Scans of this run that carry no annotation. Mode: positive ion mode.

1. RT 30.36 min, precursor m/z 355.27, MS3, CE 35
MZ        height
-------------------
147.231   100
181.309   88

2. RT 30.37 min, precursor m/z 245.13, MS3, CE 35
MZ        height
-------------------
228.127   100
147.972   61
146.955   46
131.027   7
130.007   7
227.104   5

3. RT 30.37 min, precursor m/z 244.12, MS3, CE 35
MZ        height
-------------------
226.969   100
147.054   75
130.051   12

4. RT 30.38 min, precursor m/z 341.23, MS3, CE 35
MZ        height
-------------------
323.315   100
210.228   26
324.307   7
197.217   6
228.121   4

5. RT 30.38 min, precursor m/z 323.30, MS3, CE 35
MZ        height
-------------------
306.361   100
195.149   8

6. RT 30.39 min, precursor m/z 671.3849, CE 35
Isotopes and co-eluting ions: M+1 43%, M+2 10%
MZ        height
-------------------
428.177   100
272.096   65
355.265   62
299.969   46
354.279   25
654.553   22
372.268   22
636.604   18
255.176   14
495.282   13
411.506   8
209.979   7
208.207   7
653.227   6
385.292   6
618.019   5
383.381   5
196.228   4
410.298   4

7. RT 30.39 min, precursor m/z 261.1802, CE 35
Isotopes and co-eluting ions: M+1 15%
MZ        height
-------------------
243.140   100
128.979   68
147.096   20
244.205   6

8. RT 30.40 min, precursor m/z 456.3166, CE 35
MZ        height
-------------------
341.289   100
323.328   26
229.197   12
324.297   9
197.063   8
439.231   6

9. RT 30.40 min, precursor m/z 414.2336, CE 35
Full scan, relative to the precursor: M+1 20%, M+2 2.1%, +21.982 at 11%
MZ        height
-------------------
245.218   100
244.130   82

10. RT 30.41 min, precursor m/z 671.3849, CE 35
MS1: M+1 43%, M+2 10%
MZ        height
-------------------
428.392   100
300.179   70
429.444   56
272.007   45
372.247   36
517.969   34
654.465   29
623.968   27
411.186   26
566.887   23
660.918   20
244.259   20
301.090   16
208.113   15
255.227   15
507.037   14
356.412   14
412.253   11
569.056   10
532.777   8
660.216   8
209.117   8
662.667   7
200.013   7
525.368   6
395.392   6
485.724   6
582.049   6
591.242   6
387.244   5
394.099   5
256.101   5
525.976   4

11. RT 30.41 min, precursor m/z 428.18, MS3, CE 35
MZ        height
-------------------
300.122   100
411.119   77
280.165   67
272.209   40
234.286   18
283.315   9
411.849   8
383.276   7
282.274   6
155.573   5
284.412   5

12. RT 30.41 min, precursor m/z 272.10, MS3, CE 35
MZ        height
-------------------
255.190   100

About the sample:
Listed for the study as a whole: food metagenome, blank sample
Mass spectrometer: LTQ-FT (Thermo Fisher Scientific)
Run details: organism: food metagenome; food: Cheese (Parmesan)
Project: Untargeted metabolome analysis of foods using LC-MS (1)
